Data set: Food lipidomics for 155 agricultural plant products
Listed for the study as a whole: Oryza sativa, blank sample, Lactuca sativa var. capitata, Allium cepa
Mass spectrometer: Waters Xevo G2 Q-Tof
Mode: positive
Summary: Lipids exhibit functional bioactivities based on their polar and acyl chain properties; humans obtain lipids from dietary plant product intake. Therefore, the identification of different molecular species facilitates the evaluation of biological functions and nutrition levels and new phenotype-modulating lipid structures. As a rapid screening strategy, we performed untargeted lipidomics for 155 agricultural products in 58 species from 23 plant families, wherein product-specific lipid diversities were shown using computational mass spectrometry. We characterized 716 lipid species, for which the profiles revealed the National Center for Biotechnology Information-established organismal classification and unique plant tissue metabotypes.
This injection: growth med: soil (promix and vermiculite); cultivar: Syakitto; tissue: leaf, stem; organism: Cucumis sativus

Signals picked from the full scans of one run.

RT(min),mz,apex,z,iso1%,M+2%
9.44,694.446,3.5e2,-,-,-
9.45,710.471,8.1e2,-,-,-
9.45,845.793,4.0e2,-,-,-
9.45,866.807,7.2e2,-,-,-
9.45,207.157,4.8e2,-,-,-
9.45,993.853,1.5e3,-,-,-
9.45,831.780,7.9e2,-,-,-
9.45,690.515,7.5e2,-,-,-
9.45,712.479,6.2e2,-,-,-
9.45,756.557,6.1e2,-,-,-
9.45,860.818,6.1e2,-,-,-
9.45,713.482,6.0e2,-,-,-
9.46,142.122,5.2e2,-,-,-
9.46,946.876,4.3e2,-,-,-
9.46,1034.888,4.2e2,-,-,-
9.46,137.109,4.5e2,-,-,-
9.47,992.835,1.6e3,-,-,-
9.47,689.494,1.0e3,-,-,-
9.47,537.435,7.7e2,-,-,-
9.47,728.710,5.7e2,1,46,-
9.47,780.566,4.3e2,-,-,-
9.47,779.544,3.9e2,-,-,-
9.47,893.820,3.7e2,-,-,-
9.48,768.754,6.4e2,-,-,-
9.48,867.805,4.3e2,-,-,-
9.48,815.579,4.2e2,-,-,-
9.48,871.804,4.1e2,-,-,-
9.48,142.125,4.0e2,-,-,-
9.48,1006.887,9.0e2,1,61,-
9.48,114.092,8.8e2,-,-,-
9.48,1048.931,3.8e2,-,-,-
9.49,149.933,1.1e3,-,-,-
9.49,207.162,4.5e2,-,-,-
9.49,170.131,1.4e3,-,-,-
9.49,872.584,6.9e2,-,-,-
9.49,716.526,4.5e2,-,-,-
9.49,871.790,4.2e2,-,-,-
9.49,919.651,3.7e2,-,-,-
9.49,537.442,9.2e2,-,-,-
9.49,757.549,4.2e2,-,-,-
9.50,114.096,4.9e2,-,-,-
9.50,722.986,4.9e2,-,-,-
9.50,1008.927,5.2e2,-,-,-
9.50,866.822,5.1e2,-,-,-
9.50,338.349,4.9e2,-,-,-
9.51,546.506,1.5e3,-,-,-
9.51,183.148,9.8e2,-,-,-
9.51,981.861,8.3e2,1,62,-
9.51,993.812,7.2e2,-,-,-
9.51,171.144,5.0e2,-,-,-
9.51,1007.909,4.5e2,-,-,-
9.51,671.461,4.0e2,-,-,-
9.51,279.167,3.6e2,-,-,-
9.51,893.549,1.4e3,-,-,-
9.51,872.575,7.8e2,-,-,-
9.51,427.376,4.7e2,-,-,-
9.51,1033.882,4.0e2,-,-,-
9.52,993.835,8.4e2,-,-,-
9.52,892.818,5.0e2,-,-,-
9.52,824.774,4.2e2,-,-,-
9.52,536.413,8.2e2,-,-,-
9.52,139.126,7.6e2,-,-,-
9.53,690.493,1.0e3,-,-,-
9.53,712.485,9.1e2,1,57,-
9.53,860.818,1.4e3,-,-,-
9.53,980.861,1.1e3,-,-,-
9.53,936.846,4.7e2,-,-,-
9.53,723.488,4.6e2,2,68,-
9.53,1009.937,4.4e2,-,-,-
9.53,1060.838,4.1e2,-,-,-
9.54,780.554,1.3e3,-,-,-
9.54,758.559,1.3e3,-,-,-
9.54,778.537,1.3e3,-,-,-
9.54,892.540,1.2e3,-,-,-
9.54,873.577,9.3e2,-,-,-
9.54,757.541,8.9e2,-,-,-
9.54,891.520,6.3e2,-,-,-
9.54,1050.916,6.0e2,-,-,-
9.54,993.852,5.7e2,-,-,-
9.54,167.033,5.0e2,-,-,-
9.54,1429.353,3.5e2,-,-,-
9.54,859.792,1.6e3,-,-,-
9.55,846.809,7.7e2,-,-,-
9.55,907.647,6.6e2,-,-,-
9.55,1008.915,5.9e2,-,-,-
9.55,1425.401,1.3e3,-,-,-
9.55,861.819,1.3e3,-,-,-
9.55,909.646,8.3e2,-,-,-
9.55,710.471,8.0e2,1,49,-
9.55,824.741,5.4e2,-,-,-
9.56,949.849,8.7e2,-,-,-
9.56,183.146,7.7e2,-,-,-
9.56,171.151,6.8e2,-,-,-
9.56,934.850,4.8e2,-,-,-
9.56,1051.953,4.2e2,-,-,-
9.57,1426.397,1.2e3,-,-,-
9.57,1424.403,7.2e2,-,-,-
9.57,907.634,5.9e2,-,-,-
9.57,951.865,5.8e2,-,-,-
9.57,823.731,4.3e2,-,-,-
9.57,980.830,3.8e2,-,-,-
9.57,562.537,7.6e2,-,-,-
9.57,847.810,3.8e2,-,-,-
9.57,819.782,3.8e2,-,-,-
9.57,715.517,3.5e2,-,-,-
9.58,188.962,7.6e2,-,-,-
9.58,1051.922,4.4e2,-,-,-
9.58,931.863,3.9e2,-,-,-
9.58,149.933,1.1e3,-,-,-
9.58,950.852,1.0e3,-,-,-
9.58,1427.381,8.4e2,1,123,60
9.58,894.570,5.0e2,-,-,-
9.58,151.130,3.5e2,-,-,-
9.58,714.494,7.6e2,-,-,-
9.58,784.609,4.8e2,-,-,-
9.60,199.169,4.5e2,-,-,-
9.60,931.828,1.3e3,-,-,-
9.60,695.455,5.8e2,-,-,-
9.60,756.541,4.2e2,-,-,-
9.60,871.572,1.7e3,1,58,-
9.60,139.125,8.4e2,-,-,-
9.60,142.125,5.9e2,-,-,-
9.60,137.110,3.8e2,-,-,-
9.61,536.433,1.4e3,1,34,-
9.61,693.445,7.8e2,-,-,-
9.61,1429.365,4.0e2,-,-,-
9.61,149.026,9.2e2,-,-,-
9.61,713.480,7.7e2,-,-,-
9.61,909.672,3.8e2,-,-,-
9.62,114.095,8.3e2,-,-,-
9.62,183.150,7.6e2,-,-,-
9.62,691.502,3.9e2,-,-,-
9.62,907.515,3.7e2,-,-,-
9.62,971.862,4.1e2,-,-,-
9.62,780.546,3.5e2,-,-,-
9.62,694.457,3.5e2,-,-,-
9.63,188.958,6.8e2,-,-,-
9.63,386.396,5.3e2,-,-,-
9.63,1365.410,4.5e2,-,-,-
9.63,689.488,4.5e2,-,-,-
9.63,207.163,4.4e2,-,-,-
9.63,139.118,3.8e2,-,-,-
9.63,427.370,3.6e2,-,-,-
9.63,1009.931,4.0e2,-,-,-
9.63,158.157,4.0e2,-,-,-
9.63,711.484,3.8e2,-,-,-
9.63,706.721,3.5e2,-,-,-
9.64,409.385,5.5e2,-,-,-
9.64,251.180,5.1e2,-,-,-
9.64,894.535,5.6e2,-,-,-
9.64,137.105,5.1e2,-,-,-
9.64,301.215,4.5e2,-,-,-
9.64,1008.891,3.8e2,-,-,-
9.64,537.449,5.8e2,-,-,-
9.64,199.173,4.4e2,-,-,-
9.64,907.524,4.0e2,-,-,-
9.64,778.535,4.0e2,1,71,-
9.65,715.498,5.1e2,1,58,-
9.65,545.514,6.4e2,-,-,-
9.66,190.961,8.8e2,-,-,-
9.66,171.149,7.6e2,-,-,-
9.66,156.138,6.1e2,-,-,-
9.66,151.124,5.9e2,-,-,-
9.66,747.617,5.0e2,-,-,-
9.66,671.465,4.6e2,-,-,-
9.66,1007.893,8.4e2,-,-,-
9.66,155.119,8.1e2,-,-,-
9.66,756.549,6.7e2,-,-,-
9.66,427.377,5.2e2,-,-,-
9.67,690.502,1.0e3,-,-,-
9.67,279.162,8.0e2,-,-,-
9.67,142.127,4.5e2,-,-,-
9.67,930.863,5.3e2,-,-,-
9.67,714.510,5.1e2,-,-,-
9.67,664.700,4.9e2,-,-,-
9.68,1006.882,9.6e2,-,-,-
9.68,758.565,4.6e2,-,-,-
9.68,688.482,1.3e3,-,-,-
9.68,710.467,9.7e2,-,-,-
9.68,712.459,5.3e2,-,-,-
9.68,715.509,4.7e2,1,62,-
9.68,714.495,9.7e2,-,-,-
9.68,909.518,5.6e2,-,-,-
9.68,892.530,4.6e2,-,-,-
9.68,151.128,4.5e2,-,-,-
9.69,907.513,4.3e2,-,-,-
9.69,713.488,9.4e2,-,-,-
9.69,729.463,5.6e2,-,-,-
9.70,748.615,8.3e2,-,-,-
9.70,740.720,5.6e2,-,-,-
9.70,956.859,5.5e2,-,-,-
9.70,856.801,4.7e2,-,-,-
9.70,129.106,4.5e2,-,-,-
9.70,190.961,9.4e2,-,-,-
9.70,710.477,8.6e2,-,-,-
9.70,729.955,6.4e2,-,-,-
9.70,158.157,5.0e2,-,-,-
9.70,137.110,4.2e2,-,-,-
9.70,1007.878,4.1e2,1,94,-
9.70,859.792,3.9e2,-,-,-
9.70,301.214,3.5e2,-,-,-
9.71,882.818,5.4e2,-,-,-
9.71,1460.942,4.7e2,-,-,-
9.72,171.152,5.9e2,-,-,-
9.72,1026.816,3.5e2,-,-,-
9.73,880.827,9.7e2,-,-,-
9.73,1064.887,5.8e2,-,-,-
9.73,450.357,5.7e2,-,-,-
9.73,1048.893,1.4e3,-,-,-
9.73,688.484,1.3e3,-,-,-
9.73,1136.948,7.8e2,1,67,-
9.73,881.810,5.2e2,-,-,-
9.73,693.451,4.9e2,1,67,-
9.74,858.795,8.5e2,-,-,-
9.74,881.842,4.9e2,-,-,-
9.74,129.103,4.9e2,-,-,-
9.75,747.600,1.3e3,1,59,-
9.75,392.283,5.6e2,-,-,-
9.75,1050.921,5.2e2,-,-,-
9.75,1076.907,4.1e2,-,-,-
9.76,1049.898,1.1e3,-,-,-
9.76,689.460,4.6e2,-,-,-
9.77,908.818,1.6e3,1,62,26
9.77,1111.736,1.1e3,-,-,-
9.77,1047.893,8.2e2,-,-,-
9.77,1035.894,6.6e2,-,-,-
9.77,199.174,5.1e2,-,-,-
9.77,170.158,3.6e2,-,-,-
9.78,712.481,9.9e2,-,-,-
9.78,756.549,6.6e2,-,-,-
9.78,1025.803,6.1e2,-,-,-
9.78,1034.881,4.6e2,-,-,-
9.78,859.785,3.7e2,-,-,-
9.79,188.961,1.3e3,-,-,-
9.79,142.123,4.5e2,-,-,-
9.79,1091.904,3.5e2,1,76,-
9.80,279.160,3.9e2,-,-,-
9.81,147.931,1.1e3,-,-,-
9.81,114.094,5.9e2,-,-,-
9.81,906.859,4.6e2,-,-,-
9.81,1112.760,4.5e2,-,-,-
9.82,1046.891,8.1e2,-,-,-
9.82,1112.736,6.0e2,-,-,-
9.82,167.037,4.7e2,-,-,-
9.83,894.526,4.5e2,-,-,-
9.83,983.871,4.0e2,-,-,-
9.83,1026.810,3.9e2,-,-,-
9.84,1489.000,6.4e2,-,-,-
9.84,907.541,3.9e2,-,-,-
9.84,895.544,3.7e2,-,-,-
9.84,129.098,3.5e2,-,-,-
9.85,536.433,1.3e3,-,-,-
9.85,1049.885,5.0e2,-,-,-
9.85,871.568,1.3e3,1,63,-
9.85,756.534,7.3e2,-,-,-
9.85,1427.961,4.3e2,1,108,87
9.85,251.181,3.5e2,-,-,-
9.86,688.484,1.3e3,-,-,-
9.86,139.125,6.5e2,-,-,-
9.86,149.028,6.2e2,-,-,-
9.86,691.509,3.9e2,-,-,-
9.86,690.483,3.9e2,-,-,-
9.86,207.162,3.6e2,-,-,-
9.86,688.496,1.2e3,-,-,-
9.86,183.154,7.3e2,-,-,-
9.86,713.986,4.1e2,-,-,-
9.86,744.497,4.0e2,-,-,-
9.86,188.958,9.9e2,-,-,-
9.86,128.106,9.8e2,-,-,-
9.86,710.477,7.3e2,-,-,-
9.86,758.568,4.5e2,-,-,-
9.86,778.521,3.8e2,1,66,-
9.86,713.463,3.6e2,-,-,-
9.86,880.790,3.4e2,-,-,-
9.87,756.554,6.1e2,-,-,-
9.87,895.533,4.5e2,-,-,-
9.87,1428.973,4.4e2,-,-,-
9.87,714.969,4.2e2,-,-,-
9.87,730.465,4.0e2,-,-,-
9.87,715.489,5.5e2,-,-,-
9.87,784.592,3.7e2,-,-,-
9.87,158.156,3.6e2,-,-,-
9.88,279.160,4.3e2,-,-,-
9.88,1063.934,4.0e2,-,-,-
9.88,129.104,3.7e2,-,-,-
9.88,536.436,1.4e3,-,-,-
9.88,729.967,4.4e2,-,-,-
9.88,712.464,4.4e2,-,-,-
9.89,156.140,5.9e2,-,-,-
9.89,155.118,4.6e2,-,-,-
9.89,1023.885,4.0e2,-,-,-
9.89,893.536,1.4e3,1,45,-
9.89,125.110,7.2e2,-,-,-
9.89,907.511,5.6e2,-,-,-
9.90,894.830,4.3e2,-,-,-
9.90,846.797,9.9e2,-,-,-
9.90,151.127,4.7e2,-,-,-
9.92,690.505,9.0e2,-,-,-
9.92,711.480,6.0e2,-,-,-
9.92,1488.989,5.7e2,-,-,-
9.92,911.818,5.7e2,1,71,-
9.92,744.002,5.2e2,-,-,-
9.92,758.554,4.5e2,-,-,-
9.92,1503.377,4.3e2,-,-,-
9.92,893.523,1.4e3,-,-,-
9.92,537.442,5.7e2,-,-,-
9.92,171.152,5.2e2,-,-,-
9.92,911.841,4.7e2,-,-,-
9.92,1500.443,3.9e2,-,-,-
9.92,1062.915,3.6e2,-,-,-
9.92,188.960,8.8e2,-,-,-
9.92,846.810,8.2e2,-,-,-
9.92,894.546,7.7e2,-,-,-
9.92,744.995,3.7e2,-,-,-
9.93,1501.400,9.4e2,-,-,-
9.93,691.503,5.4e2,-,-,-
9.94,1499.403,8.3e2,1,113,-
9.94,573.484,3.8e2,-,-,-
9.94,114.091,5.1e2,-,-,-
9.94,716.518,3.9e2,-,-,-
9.95,535.418,6.7e2,-,-,-
9.95,301.216,6.1e2,-,-,-
9.95,895.847,5.1e2,-,-,-
9.95,689.488,4.7e2,-,-,-
9.95,693.438,6.4e2,-,-,-
9.95,207.161,4.8e2,-,-,-
9.95,545.509,3.5e2,-,-,-
9.96,710.468,7.4e2,-,-,-
9.96,156.139,5.6e2,-,-,-
9.96,900.841,1.2e3,-,-,-
9.96,893.536,9.3e2,-,-,-
9.96,940.865,7.2e2,-,-,-
9.96,932.858,5.5e2,1,79,-
9.96,1488.001,3.8e2,-,-,-
9.96,780.537,3.6e2,-,-,-
9.96,149.025,8.7e2,-,-,-
9.96,1503.374,4.4e2,-,-,-
9.96,989.692,4.2e2,-,-,-
9.96,158.155,3.5e2,-,-,-
9.97,125.110,5.6e2,-,-,-
9.97,129.106,6.5e2,-,-,-
9.97,1499.419,6.4e2,-,-,-
9.97,167.034,4.1e2,-,-,-
9.97,901.837,4.0e2,-,-,-
9.97,926.862,3.5e2,-,-,-
9.98,128.108,1.1e3,-,-,-
9.98,939.850,5.9e2,-,-,-
9.98,893.509,5.8e2,-,-,-
9.98,537.435,5.8e2,-,-,-
9.98,695.472,4.2e2,-,-,-
9.98,1502.397,4.2e2,-,-,-
9.99,858.803,1.7e3,1,74,32
9.99,169.135,1.7e3,-,-,-
9.99,712.488,8.8e2,-,-,-
9.99,895.859,6.0e2,-,-,-
9.99,866.833,4.5e2,-,-,-
9.99,170.131,1.4e3,-,-,-
9.99,872.573,1.3e3,-,-,-
9.99,793.564,5.6e2,-,-,-
9.99,301.220,5.0e2,-,-,-
9.99,710.452,4.9e2,-,-,-
9.99,1012.970,4.0e2,-,-,-
9.99,782.560,3.5e2,-,-,-
10.00,190.958,1.3e3,-,-,-
10.00,792.550,8.5e2,-,-,-
10.00,710.481,8.4e2,-,-,-
10.00,756.557,7.8e2,-,-,-
10.00,429.370,6.0e2,-,-,-
10.00,908.518,5.6e2,-,-,-
10.00,892.526,4.6e2,-,-,-
10.00,219.175,4.6e2,-,-,-
10.00,537.442,4.3e2,-,-,-
10.00,427.370,4.3e2,-,-,-
10.00,757.545,3.5e2,-,-,-
10.00,688.491,1.4e3,1,40,-
10.00,893.543,1.1e3,-,-,-
10.00,693.441,5.3e2,-,-,-
10.00,199.167,4.1e2,-,-,-
10.00,188.960,1.2e3,-,-,-
10.00,894.529,1.1e3,-,-,-
10.00,859.814,5.7e2,-,-,-
10.01,754.735,7.0e2,-,-,-
10.01,907.514,5.8e2,-,-,-
10.01,895.549,4.6e2,-,-,-
10.01,927.880,3.6e2,-,-,-
10.01,167.038,3.4e2,-,-,-
10.01,149.933,9.7e2,-,-,-
10.01,754.751,5.4e2,-,-,-
10.02,111.094,7.9e2,-,-,-
10.02,713.480,6.6e2,-,-,-
10.02,778.541,5.5e2,-,-,-
10.02,716.529,4.9e2,-,-,-
10.03,710.470,7.6e2,1,36,-
10.03,450.355,6.3e2,-,-,-
10.03,171.149,5.5e2,-,-,-
10.03,170.128,1.4e3,-,-,-
10.03,672.463,4.5e2,-,-,-
10.03,170.154,4.0e2,-,-,-
10.04,139.125,5.8e2,-,-,-
10.04,690.505,8.7e2,-,-,-
